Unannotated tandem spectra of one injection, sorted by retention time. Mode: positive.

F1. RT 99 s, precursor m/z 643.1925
#MZ	Int.
387.0718	3
386.0764	2
385.0735	48
384.0802	15
383.0762	100
367.0638	3
366.0515	3
365.0664	7
324.0212	4
322.0237	7
314.0367	23
313.0428	6
312.0396	52
296.0263	4
294.0293	8
262.1264	4
261.1235	31
197.1278	5
139.0865	2

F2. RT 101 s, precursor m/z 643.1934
#MZ	Int.
387.0728	3
386.0789	3
385.0746	47
384.0811	15
383.0775	100
367.0634	4
366.0532	4
365.0668	8
324.0226	3
322.0256	8
314.0377	22
313.0435	5
312.0405	50
296.0261	4
294.0295	8
262.1269	3
261.1240	29
139.0862	2

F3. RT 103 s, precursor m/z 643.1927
#MZ	Int.
387.0717	3
386.0772	2
385.0737	47
384.0802	15
383.0767	100
367.0627	4
366.0518	3
365.0673	7
324.0217	3
322.0245	7
314.0370	23
313.0435	6
312.0399	49
296.0274	3
294.0300	7
276.0187	2
262.1263	3
261.1232	26
139.0864	2
136.0755	2

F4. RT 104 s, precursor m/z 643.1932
#MZ	Int.
387.0708	3
386.0765	3
385.0738	47
384.0797	14
383.0763	100
367.0624	4
366.0536	3
365.0658	7
324.0211	3
322.0242	8
314.0366	24
313.0425	5
312.0393	48
296.0263	4
294.0289	7
276.0199	2
262.1268	3
261.1231	26
139.0859	2

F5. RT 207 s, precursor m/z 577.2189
#MZ	Int.
575.2822	10
370.0812	4
369.0792	43
368.0851	15
367.0822	100
352.0534	3
351.0662	4
350.0562	9
349.0723	5
308.0272	5
306.0295	12
298.0423	43
297.0492	11
296.0449	97
278.0341	5
245.1284	2
211.0820	3
210.0798	30
152.0705	3
139.0383	4
120.0802	5
70.0645	6

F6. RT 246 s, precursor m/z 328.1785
#MZ	Int.
328.1770	100
300.1815	12
248.1395	18
218.1281	12
217.1165	7
213.1239	6
208.1449	8
168.0533	5
128.1069	14
116.0709	8
86.0961	9
82.0523	11
70.0646	14

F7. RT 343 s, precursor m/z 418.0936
#MZ	Int.
418.0932	23
349.0525	11
348.0584	5
347.0559	29
278.0169	5
277.0219	3
276.0191	17
260.9897	3
258.9931	7
223.0150	2
176.0467	6
175.0631	2
148.0398	2
144.0848	5
143.0815	100
116.0899	3
116.0705	5
115.0865	56
70.0644	3

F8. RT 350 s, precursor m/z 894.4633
#MZ	Int.
894.4628	100
886.4553	1
885.9612	1
873.4498	1
872.9505	2
872.4490	3
466.2411	1

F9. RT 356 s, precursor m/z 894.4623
#MZ	Int.
894.4626	100
886.4492	1
873.9534	1
873.4529	1
872.9503	3
872.4500	2
579.3266	1
466.2400	1

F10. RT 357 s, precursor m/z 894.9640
#MZ	Int.
894.9633	100
886.4548	1
885.9536	1
885.4553	1
873.9537	1
873.4504	1
872.9495	3
872.4500	3
579.3257	1
466.2413	2

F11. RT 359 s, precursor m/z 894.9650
#MZ	Int.
894.9625	100
885.9500	1
885.4592	1
873.9490	1
873.4496	1
872.9489	3
872.4495	3
579.3267	1
466.2424	2

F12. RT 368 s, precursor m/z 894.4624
#MZ	Int.
894.4631	100
886.4567	1
885.9557	1
885.4586	1
873.9535	1
873.4528	2
872.9519	3
872.4510	3
678.3934	1
579.3250	1
466.2408	2

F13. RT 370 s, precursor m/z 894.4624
#MZ	Int.
894.4614	100
886.4546	1
885.9556	1
885.4553	1
873.9520	1
873.4520	2
872.9503	3
872.4486	3
579.3247	1
466.2393	2

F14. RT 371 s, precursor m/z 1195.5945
#MZ	Int.
1195.5903	89
896.4644	5
895.9622	17
895.4631	50
894.9620	100
894.4604	97

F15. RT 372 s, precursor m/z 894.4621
#MZ	Int.
894.4603	100
886.4514	1
885.9529	1
885.4529	1
873.9504	1
873.4521	2
872.9486	3
872.4468	3
579.3234	1
466.2404	2

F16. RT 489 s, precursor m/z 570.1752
#MZ	Int.
570.1744	100
303.1131	5

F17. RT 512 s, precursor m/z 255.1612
#MZ	Int.
212.1072	28
198.0924	68
195.1373	22
184.0763	100
183.0686	27
175.0630	37
172.0775	34
162.0555	29
159.0687	82
158.0607	69
144.0452	18
132.0442	19
130.0648	18

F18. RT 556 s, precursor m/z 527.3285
#MZ	Int.
273.1683	9
272.1651	59
257.1732	18
256.1704	100

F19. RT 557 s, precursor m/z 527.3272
#MZ	Int.
273.1685	10
272.1653	57
257.1742	16
256.1706	100

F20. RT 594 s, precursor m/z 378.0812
#MZ	Int.
378.0809	80
361.0731	5
360.0693	19
318.0574	4
317.0510	33
301.0538	7
300.0497	19
288.0494	4
273.0560	17
272.0536	100
261.0627	9

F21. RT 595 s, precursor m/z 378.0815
#MZ	Int.
378.0796	84
361.0739	4
360.0690	20
318.0558	7
317.0500	33
301.0522	6
300.0478	26
273.0560	18
272.0536	100
261.0608	7

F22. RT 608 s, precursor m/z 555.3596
#MZ	Int.
287.1834	10
286.1805	60
271.1884	19
270.1854	100

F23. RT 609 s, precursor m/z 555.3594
#MZ	Int.
287.1833	10
286.1801	53
271.1886	18
270.1852	100

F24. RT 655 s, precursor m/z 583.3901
#MZ	Int.
301.2003	10
300.1968	58
285.2054	19
284.2020	100

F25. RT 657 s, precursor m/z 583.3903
#MZ	Int.
301.2003	12
300.1969	62
285.2053	21
284.2022	100

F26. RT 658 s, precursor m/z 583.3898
#MZ	Int.
301.2002	11
300.1971	60
285.2053	19
284.2022	100

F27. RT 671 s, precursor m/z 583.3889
#MZ	Int.
301.2007	11
300.1968	57
285.2054	19
284.2020	100

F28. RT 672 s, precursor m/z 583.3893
#MZ	Int.
301.2001	10
300.1967	54
285.2049	19
284.2014	100

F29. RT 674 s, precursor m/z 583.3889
#MZ	Int.
301.2004	10
300.1968	60
285.2059	19
284.2019	100

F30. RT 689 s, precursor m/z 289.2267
#MZ	Int.
287.2209	100
187.0959	4
186.0921	2
174.0878	14
173.0842	10

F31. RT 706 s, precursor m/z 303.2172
#MZ	Int.
303.2155	48
301.2243	29
301.1998	29
200.1069	19
186.0918	21
176.0712	19
175.0894	11
174.0872	14
173.0837	100
172.0773	9
144.0800	14
91.0533	9

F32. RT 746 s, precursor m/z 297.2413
#MZ	Int.
297.2404	35
198.0929	28
187.0984	12
186.0908	23
184.0762	19
176.0705	22
173.0837	100
172.0760	29
144.0815	21

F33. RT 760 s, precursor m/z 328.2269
#MZ	Int.
328.2274	100
212.1064	4
198.0920	9
186.0916	4
184.0768	5
176.0730	4
174.0913	5
173.0838	14
172.0761	8
144.0815	5
130.0644	3

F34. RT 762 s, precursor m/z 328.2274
#MZ	Int.
328.2274	100
226.1238	4
212.1081	8
199.0965	5
198.0913	16
186.0915	6
184.0767	6
176.0702	5
174.0919	7
173.0835	18
172.0756	13
160.0767	6
144.0811	10
130.0658	6
118.0647	4

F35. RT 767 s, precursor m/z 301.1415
#MZ	Int.
301.1417	100
198.0926	6
184.0769	4
173.0833	11
172.0772	6

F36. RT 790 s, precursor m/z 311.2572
#MZ	Int.
311.2563	45
186.0910	28
174.0893	14
173.0837	100

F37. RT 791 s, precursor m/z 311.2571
#MZ	Int.
311.2580	65
186.0920	30
184.0752	12
173.0836	100
144.0805	13

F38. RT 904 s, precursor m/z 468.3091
#MZ	Int.
468.3122	46
301.2008	22
300.1975	100
228.1032	5
216.1038	2
200.0719	5
198.0926	4
186.0923	6
176.0717	3
174.0925	4
173.0833	10
172.0754	5
160.0752	3

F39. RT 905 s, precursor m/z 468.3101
#MZ	Int.
468.3126	44
301.2009	19
300.1972	100
282.1869	3
228.1039	4
216.1026	2
200.0717	5
198.0929	4
187.0976	2
186.0927	5
184.0758	2
176.0718	3
174.0903	4
173.0842	11
172.0767	6

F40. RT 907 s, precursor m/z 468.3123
#MZ	Int.
468.3118	44
301.2008	20
300.1970	100
282.1870	2
228.1035	5
202.0869	2
200.0717	5
198.0924	4
187.0982	2
186.0919	6
176.0710	6
174.0906	4
173.0838	12
172.0763	6
144.0801	2

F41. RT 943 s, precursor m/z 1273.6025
#MZ	Int.
1273.6030	52
639.3110	6
638.3092	33
637.3055	100
582.2463	4
581.2435	14

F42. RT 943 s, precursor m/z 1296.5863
#MZ	Int.
1296.5872	46
1294.1033	2
1293.5933	2
978.9407	4
978.4388	10
977.9352	15
977.4355	16
661.2947	7
660.2902	37
659.7879	2
659.2872	100
637.3055	4

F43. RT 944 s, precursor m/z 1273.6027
#MZ	Int.
1273.6031	50
639.3129	6
638.3094	34
637.3059	100
582.2474	4
581.2440	15

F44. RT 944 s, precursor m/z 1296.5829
#MZ	Int.
1296.5884	49
1294.0977	2
1293.5974	3
978.9413	4
978.4376	8
977.9373	14
977.4350	15
661.2933	6
660.2900	35
659.7869	3
659.2869	100
637.3051	4

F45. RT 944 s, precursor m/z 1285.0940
#MZ	Int.
1285.0955	21
1276.6108	5
1275.6099	12
1274.6091	34
1273.6030	50
967.4474	6
966.9450	14
966.4437	14
661.2906	5
660.2916	26
659.2874	74
639.3127	6
638.3099	32
637.3058	100
581.2429	9

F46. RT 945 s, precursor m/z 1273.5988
#MZ	Int.
1273.6035	44
639.3135	6
638.3091	33
637.3061	100
582.2465	4
581.2436	15

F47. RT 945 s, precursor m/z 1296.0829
#MZ	Int.
1296.0891	31
1294.1119	2
1293.6033	3
978.9402	4
978.4418	10
977.9385	17
977.4371	15
661.2913	6
660.2904	34
659.7858	2
659.2869	100
637.3059	4

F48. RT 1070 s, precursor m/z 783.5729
#MZ	Int.
639.4416	2
559.3094	2
493.3863	6
414.2684	11
413.2652	47
395.3029	3
394.3003	22
393.2965	100
315.1045	12
301.1408	5
267.1937	3

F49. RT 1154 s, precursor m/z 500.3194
#MZ	Int.
500.3178	51
285.2034	21
284.2007	100
282.1839	11
212.1069	5
198.0923	8
173.0842	6

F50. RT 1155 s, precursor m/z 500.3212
#MZ	Int.
500.3180	45
285.2043	18
284.2008	100
282.1853	11
212.1079	5
198.0908	8
184.0751	7
173.0841	6
83.0853	4

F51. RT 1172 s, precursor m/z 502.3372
#MZ	Int.
502.3372	10
285.2059	17
284.2011	100
173.0822	6

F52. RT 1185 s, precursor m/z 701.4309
#MZ	Int.
701.4284	100
137.0689	2

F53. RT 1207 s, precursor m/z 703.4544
#MZ	Int.
703.4522	100
137.0678	1

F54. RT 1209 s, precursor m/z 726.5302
#MZ	Int.
726.5280	30
682.4768	4
681.4700	8
135.0804	5
133.0660	2
129.0555	6
120.0893	7
119.0856	100
111.0443	4
91.0543	3

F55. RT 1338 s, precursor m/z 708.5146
#MZ	Int.
708.5107	100
706.8147	4
665.4580	7
664.4567	28
663.4534	71
608.3938	6
607.3925	13
552.3334	17
551.3293	47
496.2707	30
495.2668	95
440.2085	7
439.2052	22

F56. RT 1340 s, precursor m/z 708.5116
#MZ	Int.
708.5109	87
665.4599	5
664.4601	23
663.4526	59
608.3940	5
607.3905	13
553.3412	4
552.3333	16
551.3292	47
497.2737	5
496.2700	33
495.2672	100
440.2091	7
439.2039	30
383.1408	6

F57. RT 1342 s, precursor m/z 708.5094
#MZ	Int.
708.5118	99
665.4613	6
664.4567	31
663.4543	67
608.3984	7
607.3936	15
552.3345	19
551.3301	55
497.2760	5
496.2707	34
495.2677	100
440.2097	6
439.2033	24

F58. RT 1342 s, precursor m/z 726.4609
#MZ	Int.
687.4419	10
686.4401	43
685.4359	100

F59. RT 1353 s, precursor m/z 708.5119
#MZ	Int.
708.5108	100
665.4636	6
664.4567	26
663.4534	69
608.3967	6
607.3931	15
552.3348	15
551.3297	47
497.2767	5
496.2717	31
495.2675	100
440.2118	7
439.2037	28
383.1415	4

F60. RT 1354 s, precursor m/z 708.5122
#MZ	Int.
708.5119	94
665.4608	7
664.4595	28
663.4545	65
607.3907	12
552.3333	15
551.3301	44
496.2720	30
495.2676	100
440.2096	5
439.2054	24

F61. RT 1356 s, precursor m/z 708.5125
#MZ	Int.
708.5119	100
665.4652	6
664.4581	27
663.4543	65
607.3919	16
552.3325	15
551.3312	44
497.2785	4
496.2711	27
495.2674	91
440.2087	5
439.2042	23

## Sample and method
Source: Burkholderia thailandensis
Instrument: impact II
Extract: ethyl acetate (100%)
Material: bacterial culture extract
Keywords: microbeMAAST, Burkholderia, Virbrio
Accession: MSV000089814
